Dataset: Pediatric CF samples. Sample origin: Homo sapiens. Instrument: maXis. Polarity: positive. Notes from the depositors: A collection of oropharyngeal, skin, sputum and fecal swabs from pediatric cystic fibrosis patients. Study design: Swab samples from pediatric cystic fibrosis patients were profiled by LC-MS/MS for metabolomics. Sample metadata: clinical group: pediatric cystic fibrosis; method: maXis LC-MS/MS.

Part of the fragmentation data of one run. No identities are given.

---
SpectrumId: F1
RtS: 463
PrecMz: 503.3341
peak_mz: [233.0721,275.1129,319.1311,443.3329,444.3363,501.2621,501.3376,501.3725,503.3336]
y: [4,3,4,9,3,8,100,67,23]

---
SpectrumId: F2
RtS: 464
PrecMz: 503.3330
peak_mz: [207.1696,443.3280,459.2915,485.3522,501.2550,501.3421,501.3713,503.3391]
y: [3,8,3,4,4,100,85,24]

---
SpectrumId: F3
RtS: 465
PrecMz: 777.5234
peak_mz: [355.2796,356.2833,389.1678,445.2299,446.2333,447.2360]
y: [97,21,4,100,22,4]

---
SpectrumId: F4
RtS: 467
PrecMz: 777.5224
peak_mz: [355.2799,356.2831,389.1689,445.2306,446.2328,447.2375]
y: [89,17,3,100,20,4]

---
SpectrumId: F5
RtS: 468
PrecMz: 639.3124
peak_mz: [325.1968,326.2002,337.1020,338.1043,339.1107,636.4240,637.4163]
y: [100,20,86,19,3,4,3]

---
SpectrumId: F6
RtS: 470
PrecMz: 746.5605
peak_mz: [133.0836,177.1148,221.1398,271.2626,445.2299,445.2985,446.2351,547.3367,729.5334,746.5584]
y: [11,5,6,5,100,4,28,5,5,11]

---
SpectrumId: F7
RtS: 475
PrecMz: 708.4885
peak_mz: [154.0892,172.0954,190.1065,365.1342,366.1374,510.4130,528.4238,529.4274,546.4293,708.4860]
y: [17,25,14,95,20,35,100,39,15,14]

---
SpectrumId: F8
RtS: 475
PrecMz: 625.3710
peak_mz: [311.2534,337.1026,338.1063,381.3470,395.3668,399.3619,409.3424,413.3756,427.3562,428.3656]
y: [32,100,26,10,7,13,13,6,31,7]

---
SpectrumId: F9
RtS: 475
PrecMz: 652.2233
peak_mz: [337.1031,338.1064,365.1355,366.1349,649.2076]
y: [100,18,14,4,4]

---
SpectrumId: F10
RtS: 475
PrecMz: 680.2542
peak_mz: [337.1038,338.1088,355.2801,365.1343,366.1355,367.1395,677.4779,678.4795]
y: [43,10,3,100,20,5,28,11]

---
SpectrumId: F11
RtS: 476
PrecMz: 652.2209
peak_mz: [337.1023,338.1073,339.1103,355.2809,365.1335,366.1358]
y: [100,19,4,4,11,3]

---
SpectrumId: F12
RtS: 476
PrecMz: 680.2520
peak_mz: [337.1028,338.1056,355.2785,365.1350,366.1369,677.4777,678.4816]
y: [49,14,5,100,21,41,22]

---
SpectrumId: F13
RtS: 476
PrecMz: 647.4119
peak_mz: [149.0590,337.1028,528.1751,647.4095]
y: [12,100,3,20]

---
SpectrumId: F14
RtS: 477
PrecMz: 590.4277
peak_mz: [145.0473,163.0748,269.1883,337.1051,365.1367,409.3436,410.3509,413.3333,413.3701,590.4296]
y: [5,21,5,13,7,24,10,5,7,100]

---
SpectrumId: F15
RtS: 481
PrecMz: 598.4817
peak_mz: [133.0873,177.1604,201.1399,203.0446,239.1563,311.2543,312.2571,335.0544,337.1020,483.3681]
y: [20,4,5,5,5,100,23,5,5,9]

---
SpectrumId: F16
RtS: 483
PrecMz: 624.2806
peak_mz: [105.0319,163.0746,221.1187,311.2532,337.0583,337.1034,338.1094,411.3590,427.3533,429.3727]
y: [10,100,7,34,7,94,15,7,11,8]

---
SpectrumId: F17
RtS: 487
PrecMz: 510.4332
peak_mz: [87.0445,89.0602,97.1016,133.0954,303.1822,365.1310,457.3433,507.3083,507.3463,508.2938]
y: [69,69,52,52,100,63,45,60,56,44]

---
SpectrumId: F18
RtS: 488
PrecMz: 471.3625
peak_mz: [133.0983,139.1143,149.1374,165.0202,175.0941,205.0502,245.2229,261.1070,411.2950,471.3608]
y: [10,8,8,8,15,11,10,9,9,100]

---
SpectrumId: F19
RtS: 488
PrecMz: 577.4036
peak_mz: [261.1085,267.1187,337.1086,338.1150,365.1352,367.2582,397.3458,398.3426,575.3943,577.4120]
y: [26,13,45,40,25,12,100,20,37,23]

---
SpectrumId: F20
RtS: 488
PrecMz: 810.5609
peak_mz: [133.0872,184.0701,283.2547,337.1045,338.1029,365.1315,495.2519,495.3430,499.3683,810.5602]
y: [22,14,14,100,14,20,26,14,20,52]

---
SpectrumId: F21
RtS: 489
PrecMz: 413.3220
peak_mz: [95.0836,121.0973,123.1144,135.1152,161.0965,187.1479,189.1205,275.2709,411.3610,413.3238]
y: [5,4,5,5,6,4,5,5,11,100]

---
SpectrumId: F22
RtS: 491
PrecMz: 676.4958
peak_mz: [163.0745,337.1039,338.1040,365.1350,366.1394]
y: [6,56,6,100,13]

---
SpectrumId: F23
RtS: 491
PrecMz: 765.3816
peak_mz: [184.0657,337.1042,338.1054,365.1416,451.2652,451.3407,452.2664]
y: [3,42,5,5,100,4,22]

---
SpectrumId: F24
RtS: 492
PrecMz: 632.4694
peak_mz: [165.0854,203.0522,289.2515,317.2025,333.2784,337.1045,365.1360,447.2495,613.4022,629.4038]
y: [33,35,49,33,47,52,43,38,100,64]

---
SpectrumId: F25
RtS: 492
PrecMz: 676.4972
peak_mz: [163.0752,337.1031,338.1073,365.1337,366.1371]
y: [6,49,7,100,13]

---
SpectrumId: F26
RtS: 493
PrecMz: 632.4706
peak_mz: [133.0854,165.0915,201.0370,289.2526,290.2530,333.2780,337.1049,338.1090,365.1393,630.4037]
y: [94,45,38,66,34,82,100,57,33,40]

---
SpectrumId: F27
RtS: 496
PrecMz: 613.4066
peak_mz: [168.1442,189.1586,247.1683,259.2475,283.2717,337.1016,365.1308,411.3476,412.3720,613.4105]
y: [5,5,6,4,4,6,7,6,6,100]

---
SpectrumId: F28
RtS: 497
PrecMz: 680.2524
peak_mz: [337.1033,338.1039,365.1339,366.1387,613.4051,677.4839]
y: [46,8,100,25,4,4]

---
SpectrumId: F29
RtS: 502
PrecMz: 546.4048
peak_mz: [133.0849,165.0903,205.1927,215.1888,233.0765,289.2531,333.2734,337.1051,338.1031,546.4034]
y: [6,3,4,3,3,7,5,39,9,100]

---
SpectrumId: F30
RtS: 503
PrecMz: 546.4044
peak_mz: [121.0664,127.0417,177.1086,233.0756,337.1024,338.1109,366.2500,384.2891,527.4100,546.4078]
y: [11,8,8,16,76,24,7,13,8,100]

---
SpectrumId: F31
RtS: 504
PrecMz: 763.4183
peak_mz: [125.0950,283.2615,337.1026,338.1062,365.1359,445.2251,449.3010,450.3049,631.4163,761.4907]
y: [4,4,15,3,7,4,100,27,3,3]

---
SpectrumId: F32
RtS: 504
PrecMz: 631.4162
peak_mz: [143.1030,177.1099,177.1284,319.2666,333.1700,335.2137,365.1361,629.4030,629.4446,631.4167]
y: [12,12,9,9,11,16,13,17,10,100]

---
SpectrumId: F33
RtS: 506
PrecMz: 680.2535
peak_mz: [337.1030,338.1042,365.1344,366.1366]
y: [47,11,100,22]

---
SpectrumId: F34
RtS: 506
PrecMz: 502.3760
peak_mz: [91.0582,103.0556,121.0625,139.1123,151.1453,167.1696,213.1355,386.1660,417.2416,502.3769]
y: [5,5,9,5,5,5,5,5,5,100]

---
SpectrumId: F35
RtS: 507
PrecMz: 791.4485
peak_mz: [337.1022,338.1071,339.1021,365.1325,450.3066,477.3324,478.3395,479.3384,789.4871,789.5303]
y: [100,22,4,6,5,47,13,4,6,6]

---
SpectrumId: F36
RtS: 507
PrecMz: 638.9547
peak_mz: [108.0856,175.1337,233.1760,291.2073,325.1953,326.1932,337.1031,395.3731,411.3602,563.3881]
y: [16,26,19,12,71,15,100,12,25,13]

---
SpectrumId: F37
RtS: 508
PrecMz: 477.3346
peak_mz: [105.0357,119.0858,123.1145,133.0845,179.1043,187.1421,201.1219,205.1022,397.3062,477.3354]
y: [4,5,8,5,5,5,5,4,4,100]

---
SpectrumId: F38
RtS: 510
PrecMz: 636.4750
peak_mz: [115.0784,117.0929,157.1236,175.1350,325.1953,337.1046,338.1017,367.2686,633.4412,634.4545]
y: [19,31,19,45,67,100,21,19,17,21]

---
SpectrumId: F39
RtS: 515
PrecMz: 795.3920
peak_mz: [217.1934,337.1037,338.1042,427.3575,451.3735,479.2840,481.2759,482.2800,483.2781,793.5526]
y: [4,44,16,4,3,4,100,15,8,3]

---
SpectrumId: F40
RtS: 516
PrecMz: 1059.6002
peak_mz: [149.0571,326.2050,335.1856,601.3095,602.3137,602.3694,613.4147,795.3863,1024.1337,1057.7548]
y: [7,8,9,100,21,9,11,8,9,10]

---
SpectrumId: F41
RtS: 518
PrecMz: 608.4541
peak_mz: [147.1180,157.1017,180.9880,215.1268,393.3524,394.3500,411.3621,412.3659,429.3715,430.3777]
y: [18,20,20,65,27,18,100,49,63,19]

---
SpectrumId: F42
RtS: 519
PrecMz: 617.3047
peak_mz: [177.0272,269.1339,315.0987,333.1119,389.1667,517.2501,543.2299,614.4127,615.4399,617.3043]
y: [15,33,49,15,16,12,16,37,15,100]

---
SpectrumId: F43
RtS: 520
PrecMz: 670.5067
peak_mz: [133.0859,163.0744,280.2612,283.2616,284.2642,325.2011,337.1024,338.0995,365.1364,653.4721]
y: [4,7,9,100,17,6,8,7,6,7]

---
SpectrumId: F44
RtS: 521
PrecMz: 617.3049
peak_mz: [179.0660,259.0313,269.1313,315.0945,337.0990,389.1722,561.2358,614.4266,615.4286,617.3035]
y: [14,26,25,50,16,42,24,21,36,100]

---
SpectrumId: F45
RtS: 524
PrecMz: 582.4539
peak_mz: [136.0805,245.1062,267.1641,283.2631,284.2644,325.1996,337.1101,483.3608,498.8011,523.2653]
y: [4,4,7,100,37,4,9,6,4,4]

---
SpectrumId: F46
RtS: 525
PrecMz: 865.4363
peak_mz: [551.3181,552.3202,553.3240,725.2571]
y: [100,31,12,3]

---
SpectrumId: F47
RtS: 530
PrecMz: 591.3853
peak_mz: [109.1049,211.1494,271.2052,337.1052,411.3593,412.3667,413.3701,429.3640,589.3635,589.4163]
y: [5,6,5,7,100,30,14,6,7,5]

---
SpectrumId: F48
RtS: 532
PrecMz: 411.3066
peak_mz: [95.0830,121.0993,159.1199,177.1720,185.1348,201.1297,201.1565,211.1120,333.3144,411.3069]
y: [8,8,10,8,7,8,9,8,8,100]

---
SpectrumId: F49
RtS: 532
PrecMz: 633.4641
peak_mz: [195.0977,319.2257,320.2291,321.2356,335.2161,337.2353,425.3675,630.4390,631.4507,633.4668]
y: [7,28,7,11,27,24,7,14,99,100]

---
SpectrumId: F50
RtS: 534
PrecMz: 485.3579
peak_mz: [157.0890,161.1307,218.1589,465.3294,466.3359,467.3145,469.3321,482.3600,483.3428,485.3560]
y: [12,13,12,30,25,10,14,13,55,100]

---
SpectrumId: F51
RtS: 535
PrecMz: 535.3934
peak_mz: [197.0771,221.1182,283.2650,333.1944,335.2174,336.2238,477.3318,493.3232,533.3795,535.3931]
y: [7,6,9,8,27,7,6,10,47,100]

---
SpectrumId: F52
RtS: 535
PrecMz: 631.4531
peak_mz: [195.0984,319.2234,321.2404,333.1998,335.2162,337.1006,337.2322,449.2420,629.4347,631.4565]
y: [8,20,10,6,29,8,13,7,43,100]

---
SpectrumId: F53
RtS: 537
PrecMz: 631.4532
peak_mz: [149.0577,161.1368,221.1192,295.2178,319.2236,335.2172,337.1015,337.2350,629.4290,631.4522]
y: [8,6,6,8,21,33,8,18,33,100]

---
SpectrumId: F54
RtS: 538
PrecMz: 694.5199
peak_mz: [117.0904,175.1315,233.1739,291.2140,337.1043,338.1068,365.1407,407.3034,545.3640,691.4423]
y: [25,100,88,36,95,43,18,19,19,27]

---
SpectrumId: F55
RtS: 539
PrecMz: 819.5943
peak_mz: [421.2898,422.2926,423.3035]
y: [100,23,25]

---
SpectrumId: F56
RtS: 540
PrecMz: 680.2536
peak_mz: [199.1314,337.1039,338.1064,339.1089,365.1342,366.1401,367.1373,677.4560]
y: [4,44,14,4,100,28,3,5]

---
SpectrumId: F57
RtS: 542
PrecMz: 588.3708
peak_mz: [165.0182,190.9963,209.0080,237.0018,238.0051,255.0117,256.0133,311.0773,337.0994]
y: [4,14,36,100,13,62,8,9,4]

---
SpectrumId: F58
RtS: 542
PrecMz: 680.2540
peak_mz: [199.1326,243.0914,337.1037,338.1092,365.1339,366.1374,367.1383,677.4522]
y: [4,4,54,8,100,23,5,4]

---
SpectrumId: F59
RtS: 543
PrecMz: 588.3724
peak_mz: [165.0159,190.9991,209.0100,237.0016,255.0106,256.0141,305.2489,311.0715,321.2398,586.4270]
y: [11,23,39,100,64,17,14,11,11,12]

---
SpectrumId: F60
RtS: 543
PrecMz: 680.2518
peak_mz: [337.1036,338.1075,365.1340,366.1371,367.1438]
y: [49,9,100,18,4]

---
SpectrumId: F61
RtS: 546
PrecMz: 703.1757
peak_mz: [115.0769,163.0741,233.1781,337.1104,365.1381,367.0633,377.3214,378.3288,701.4532,701.5063]
y: [18,21,21,20,100,32,20,15,15,27]

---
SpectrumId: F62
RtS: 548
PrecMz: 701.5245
peak_mz: [175.1311,233.1780,337.1025,389.2505,425.1398,505.3315,522.4502,542.4446,699.4659,701.5215]
y: [61,34,100,29,29,27,24,28,31,29]

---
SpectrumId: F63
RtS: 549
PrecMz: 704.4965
peak_mz: [337.1008,365.1361,377.3239,522.4485,540.4607,541.4622,542.4372,543.4530,701.5140,702.5126]
y: [21,100,14,10,54,21,51,12,9,20]

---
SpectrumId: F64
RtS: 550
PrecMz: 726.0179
peak_mz: [117.0908,157.1217,175.1320,186.1230,233.1745,365.1385,365.3503,425.3105,447.2925,724.4918]
y: [37,38,90,38,100,64,39,36,41,33]

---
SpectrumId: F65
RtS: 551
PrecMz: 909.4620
peak_mz: [335.0585,339.1862,395.3313,479.3356,581.3386,593.3325,595.3408,596.3487,597.3497,907.6443]
y: [5,5,5,5,5,9,100,41,12,10]

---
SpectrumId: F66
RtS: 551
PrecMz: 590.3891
peak_mz: [183.0303,190.9969,199.1328,209.0093,211.0225,237.0047,239.0145,255.0125,257.0284,537.2674]
y: [14,9,7,30,10,16,9,14,100,12]

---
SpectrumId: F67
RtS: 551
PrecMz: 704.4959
peak_mz: [117.0902,365.1350,377.3251,540.4609,541.4659,542.4410,543.4420,544.4546,701.5067,702.5190]
y: [11,67,9,54,36,100,34,11,11,16]

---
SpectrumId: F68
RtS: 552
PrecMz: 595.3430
peak_mz: [133.1039,199.1280,327.2251,463.1912,481.1990,537.2660,539.2728,593.3256,593.3762,595.3455]
y: [9,12,8,23,8,31,12,100,18,38]

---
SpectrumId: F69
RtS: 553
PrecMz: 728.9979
peak_mz: [117.0952,175.1290,186.1224,337.1031,389.2434,505.3248,621.4221,726.5203,727.4723,728.9906]
y: [35,53,67,61,41,34,43,41,31,100]

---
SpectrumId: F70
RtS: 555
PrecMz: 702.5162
peak_mz: [337.1059,365.1301,377.3207,425.1370,522.4467,540.4556,541.4652,542.4369,543.4474,702.5167]
y: [74,58,47,23,22,100,44,40,21,90]

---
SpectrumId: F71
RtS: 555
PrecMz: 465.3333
peak_mz: [137.0955,145.0967,175.1418,186.1329,188.1479,201.1265,215.1832,231.0608,419.2943,465.3312]
y: [7,8,7,7,9,9,10,9,8,100]

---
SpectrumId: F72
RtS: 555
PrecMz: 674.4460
peak_mz: [279.1223,305.0663,306.0695,323.0727,337.1052,351.1407,365.1343,379.1321,435.1960,672.4662]
y: [31,98,38,92,100,37,67,48,36,28]

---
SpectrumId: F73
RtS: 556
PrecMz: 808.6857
peak_mz: [133.0816,283.2600,284.2649,337.1089,338.1060,365.1396,366.1381,493.3317,805.5691,808.6930]
y: [9,100,9,12,9,31,12,9,8,14]

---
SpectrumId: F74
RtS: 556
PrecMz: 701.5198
peak_mz: [133.0843,233.1742,285.0961,337.1056,427.2960,447.2881,540.4612,541.4614,563.3679,701.5160]
y: [17,27,17,42,15,16,100,34,15,72]

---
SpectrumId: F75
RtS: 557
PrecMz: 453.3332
peak_mz: [105.0717,133.1004,145.1013,173.1274,187.1467,201.1610,391.3497,435.3197,437.3390,453.3304]
y: [11,12,22,10,23,13,13,15,13,100]

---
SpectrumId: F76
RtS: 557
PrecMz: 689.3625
peak_mz: [197.0067,215.0156,337.1070,423.1918,479.2614,497.2700,510.4458,686.4449,687.5048,689.3621]
y: [21,18,26,17,40,44,12,26,46,100]

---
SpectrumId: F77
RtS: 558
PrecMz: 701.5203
peak_mz: [117.0906,175.1346,233.1760,291.2146,540.4605,541.4679,621.4170,699.4607,699.4991,701.5150]
y: [19,27,21,12,100,25,15,15,15,72]

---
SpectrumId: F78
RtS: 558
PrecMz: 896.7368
peak_mz: [89.0604,217.0820,276.1494,283.2603,284.2679,300.9027,327.3030,499.3504,528.3740,896.7354]
y: [9,11,9,100,19,11,12,9,11,31]

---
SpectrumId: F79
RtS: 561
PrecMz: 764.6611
peak_mz: [172.0992,283.2614,284.2641,337.1030,447.3206,566.4760,584.4856,585.4976,602.4954,764.6573]
y: [9,100,15,20,18,17,56,30,10,9]

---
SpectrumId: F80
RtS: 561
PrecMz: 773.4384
peak_mz: [337.1037,338.1069,459.3222,460.3265,461.3271]
y: [27,7,100,34,5]

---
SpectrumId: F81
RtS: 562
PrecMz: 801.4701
peak_mz: [337.1046,365.1351,366.1358,438.3384,459.3231,460.3278,460.3878,461.3317,489.3468,799.5966]
y: [9,62,10,3,100,30,3,5,4,9]

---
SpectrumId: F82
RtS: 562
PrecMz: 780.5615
peak_mz: [184.0712,192.1307,337.1035,460.3217,465.3446,777.3995,777.5728,778.3978,778.5731,780.5536]
y: [9,9,26,8,10,23,14,10,10,100]

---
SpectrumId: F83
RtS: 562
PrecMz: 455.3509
peak_mz: [93.0733,113.0595,121.1028,135.1147,149.1143,173.1364,204.0902,296.2227,442.2838,453.3301]
y: [75,66,99,64,57,60,67,58,68,100]

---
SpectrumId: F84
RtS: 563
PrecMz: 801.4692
peak_mz: [262.2491,337.1015,365.1352,366.1390,459.3224,460.3249,461.3284,799.5939]
y: [4,5,51,10,100,32,7,6]

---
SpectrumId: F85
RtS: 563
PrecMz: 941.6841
peak_mz: [133.0823,177.1121,437.3417,438.3479,459.3212,460.3271,505.3472,506.3473,507.3636,509.3773]
y: [4,4,8,6,40,15,100,37,13,5]

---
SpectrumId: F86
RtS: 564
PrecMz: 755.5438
peak_mz: [117.0902,157.1208,175.1358,186.1243,233.1738,291.2170,389.2488,523.3795,560.5005,753.5502]
y: [80,66,47,88,100,60,43,40,61,61]

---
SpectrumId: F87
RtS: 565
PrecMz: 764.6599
peak_mz: [133.0849,283.2606,284.2661,337.1028,365.1320,366.1383,423.3201,437.3312,449.3176,450.3246]
y: [10,100,33,23,53,14,12,7,9,10]

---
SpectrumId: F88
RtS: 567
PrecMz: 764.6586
peak_mz: [283.2626,284.2700,289.1818,337.1082,338.1137,365.1337,416.3492,423.3228,761.4976,761.5521]
y: [100,10,5,10,4,16,5,7,9,10]

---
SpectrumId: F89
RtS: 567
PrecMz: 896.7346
peak_mz: [283.2627,284.2672,315.2846,437.3443,441.3697,453.3326,459.3221,463.3386,493.3346,896.7327]
y: [100,19,12,12,24,11,30,16,11,37]

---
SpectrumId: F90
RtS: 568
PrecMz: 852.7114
peak_mz: [177.1141,283.2616,284.2668,337.1041,441.3644,537.3090,539.3258,849.5748,849.6365,852.7098]
y: [9,100,13,19,9,28,8,9,10,29]

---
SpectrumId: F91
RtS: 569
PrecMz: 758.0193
peak_mz: [117.0915,186.1239,337.1051,389.2486,447.2953,505.3318,560.5055,563.3737,755.5534,758.0196]
y: [37,31,41,25,34,38,24,26,60,100]

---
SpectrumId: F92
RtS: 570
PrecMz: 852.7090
peak_mz: [177.1130,191.1803,195.1171,283.2620,284.2673,337.0979,507.3647,536.3502,850.6588,852.7101]
y: [5,5,5,100,20,5,9,5,6,20]

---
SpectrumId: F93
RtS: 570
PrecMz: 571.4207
peak_mz: [90.9754,203.0266,217.1088,219.1535,221.1382,261.1112,397.2934,536.4347,569.4398,571.4174]
y: [7,6,10,6,6,8,8,7,36,100]

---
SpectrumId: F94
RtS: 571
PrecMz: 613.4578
peak_mz: [133.1026,261.1298,280.2347,311.2938,319.2269,367.2858,425.3493,610.5181,611.4268,613.4623]
y: [11,21,10,18,12,13,20,14,23,100]

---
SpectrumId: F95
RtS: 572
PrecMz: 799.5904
peak_mz: [185.1551,262.2520,283.2615,337.1075,365.1383,401.3389,437.3363,459.3186,797.5782,799.5884]
y: [13,15,23,15,21,27,12,16,27,100]

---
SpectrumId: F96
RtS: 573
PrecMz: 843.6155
peak_mz: [321.2444,365.1340,366.1296,401.3365,441.3720,459.3180,531.3890,840.6525,841.5965,843.6100]
y: [10,10,10,13,15,18,12,9,21,100]

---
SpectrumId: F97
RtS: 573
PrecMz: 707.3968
peak_mz: [296.0128,365.1364,366.1366,577.2697,596.2739,651.3369,652.3400,705.3833,705.4523,707.3941]
y: [4,39,6,4,3,18,5,3,7,100]

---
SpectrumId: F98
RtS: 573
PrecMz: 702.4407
peak_mz: [223.0242,249.0023,251.0190,267.0115,295.0060,296.0101,313.0180,314.0189,369.0813,425.1414]
y: [18,22,9,18,100,19,78,8,30,11]

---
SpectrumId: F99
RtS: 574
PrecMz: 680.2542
peak_mz: [249.1516,337.1035,338.1107,365.1339,366.1381,367.1390,677.4498,678.3871,678.4510]
y: [3,42,8,100,23,3,6,4,5]

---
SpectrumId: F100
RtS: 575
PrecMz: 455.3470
peak_mz: [137.1324,143.0824,152.9910,217.1556,233.1522,271.2398,357.2815,417.3695,453.3276,455.3467]
y: [9,9,9,13,11,8,9,9,47,100]

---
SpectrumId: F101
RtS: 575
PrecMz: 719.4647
peak_mz: [239.0952,255.0062,265.0045,283.2650,284.2666,337.1020,405.3018,423.2024,717.4521,719.4662]
y: [19,13,16,35,12,69,13,18,19,100]

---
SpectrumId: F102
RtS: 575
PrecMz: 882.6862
peak_mz: [309.2789,310.2873,321.2404,327.1962,371.2267,441.3668,449.3177,455.3465,880.6862,882.6879]
y: [69,39,100,19,27,29,40,39,20,34]

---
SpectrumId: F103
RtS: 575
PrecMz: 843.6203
peak_mz: [133.0838,183.1373,211.1689,343.2496,405.2949,423.3094,839.6744,841.5867,841.6376,843.6113]
y: [19,21,20,17,30,16,22,29,30,100]

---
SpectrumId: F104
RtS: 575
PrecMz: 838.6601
peak_mz: [309.2818,310.2840,311.2877,315.2862,321.2416,322.2419,449.3227,453.3282,455.3384,835.5683]
y: [59,18,21,18,100,22,25,19,18,17]

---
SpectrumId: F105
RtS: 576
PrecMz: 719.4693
peak_mz: [237.0047,255.0141,283.2608,311.0761,337.1023,423.2006,525.2672,667.3370,717.4807,719.4631]
y: [26,28,69,22,82,26,29,23,56,100]

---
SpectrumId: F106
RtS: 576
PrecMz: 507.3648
peak_mz: [134.1056,177.0884,200.1326,235.2408,251.1247,365.1317,371.2304,505.3833,505.4496,507.3643]
y: [5,6,8,5,9,7,5,22,5,100]

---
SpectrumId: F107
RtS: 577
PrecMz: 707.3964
peak_mz: [249.0002,297.0208,337.1012,365.1348,366.1351,577.2580,651.3361,652.3329,705.4688,707.3962]
y: [2,3,3,19,3,6,12,5,3,100]

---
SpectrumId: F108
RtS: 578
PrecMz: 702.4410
peak_mz: [223.0228,249.0020,267.0142,295.0069,296.0139,313.0183,315.0289,323.0724,369.0816,425.1412]
y: [22,30,38,100,13,99,14,13,36,12]

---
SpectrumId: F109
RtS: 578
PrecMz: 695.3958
peak_mz: [133.0870,197.1506,241.1774,261.1056,439.2499,593.3246,692.5106,693.3707,693.4528,695.3972]
y: [11,14,9,8,9,8,10,14,47,100]

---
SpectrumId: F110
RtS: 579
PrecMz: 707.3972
peak_mz: [297.0227,315.0316,365.1358,366.1403,371.0963,427.1636,577.2646,651.3351,653.3500,707.3964]
y: [29,27,22,5,9,6,5,13,7,100]

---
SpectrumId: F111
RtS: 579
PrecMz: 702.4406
peak_mz: [249.0020,267.0116,295.0081,296.0090,297.0234,313.0167,315.0325,337.1042,369.0791,425.1391]
y: [28,29,100,14,65,54,61,24,28,17]

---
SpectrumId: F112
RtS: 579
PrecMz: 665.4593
peak_mz: [211.0955,283.2632,365.1351,409.2356,505.3473,599.4362,662.4549,663.4106,663.4807,665.4572]
y: [9,22,12,10,10,10,12,24,38,100]

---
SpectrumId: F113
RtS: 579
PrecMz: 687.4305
peak_mz: [207.0276,227.1281,267.0814,269.0276,283.0046,297.0211,301.0197,315.0323,316.0406,687.4273]
y: [22,28,20,22,26,100,49,75,20,27]

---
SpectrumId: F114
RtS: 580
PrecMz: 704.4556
peak_mz: [225.0376,267.0114,295.0078,297.0230,298.0251,313.0167,315.0329,337.1026,365.1350,371.0952]
y: [13,17,22,84,14,29,100,15,23,17]

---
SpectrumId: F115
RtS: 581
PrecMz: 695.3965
peak_mz: [117.0894,197.1497,239.1468,279.2368,337.1000,593.3281,692.4771,693.4564,693.5333,695.3980]
y: [7,8,9,7,13,10,8,17,10,100]

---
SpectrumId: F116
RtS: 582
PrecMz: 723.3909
peak_mz: [283.2599,337.1039,338.1071,413.2620,611.2720,667.3289,668.3297,720.4688,721.4157,723.3907]
y: [10,35,4,5,6,13,7,4,7,100]

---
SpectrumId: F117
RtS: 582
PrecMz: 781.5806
peak_mz: [117.0900,175.1326,233.1742,291.2167,389.2471,393.2972,394.2979,413.2645,414.2664,465.3375]
y: [15,17,15,13,8,100,17,64,14,7]

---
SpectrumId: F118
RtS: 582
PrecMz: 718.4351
peak_mz: [237.0012,239.0912,267.0831,283.2610,311.0746,323.1471,367.1409,423.2002,424.2013,525.2701]
y: [22,19,24,39,17,23,24,100,22,20]
